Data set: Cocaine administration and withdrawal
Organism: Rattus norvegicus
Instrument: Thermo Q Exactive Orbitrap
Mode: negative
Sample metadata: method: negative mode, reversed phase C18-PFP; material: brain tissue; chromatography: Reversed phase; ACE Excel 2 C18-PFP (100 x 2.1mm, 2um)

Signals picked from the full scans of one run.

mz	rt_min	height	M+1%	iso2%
860.5	5.72	1.0e4	-	-
507.5	5.72	9.7e3	-	-
671.2	5.72	8.9e3	-	-
364.4	5.72	7.0e3	-	-
789.5	5.72	2.4e4	-	-
575.4	5.72	2.1e4	-	-
703.0	5.72	1.5e4	-	-
172.9	5.72	1.4e4	-	-
406.6	5.72	1.4e4	-	-
368.9	5.72	1.3e4	-	-
252.4	5.72	1.3e4	-	-
400.7	5.72	1.3e4	-	-
547.4	5.72	1.1e4	-	-
811.0	5.72	7.8e3	-	-
803.6	5.72	7.3e3	-	-
543.8	5.73	4.9e4	-	-
560.6	5.73	4.7e4	-	-
617.3	5.73	4.1e4	-	-
518.5	5.73	2.7e4	-	-
631.8	5.73	1.7e4	-	-
533.5	5.73	8.3e3	-	-
267.3	5.73	7.9e3	-	-
546.4	5.73	7.1e3	-	-
347.4	5.74	3.5e4	-	-
349.1	5.74	3.2e4	-	-
184.1	5.74	2.2e4	-	-
574.1	5.74	2.1e4	-	-
659.0	5.74	1.7e4	-	-
625.7	5.74	1.6e4	-	-
457.4	5.74	1.3e4	-	-
636.7	5.74	1.2e4	-	-
571.9	5.74	1.1e4	-	-
905.7	5.74	9.2e3	-	-
713.3	5.74	8.4e3	-	-
731.4	5.74	2.1e4	-	-
325.3	5.74	2.0e4	-	-
629.4	5.74	1.7e4	-	-
964.2	5.74	1.6e4	-	-
687.7	5.74	1.4e4	-	-
229.1	5.74	6.1e3	-	-
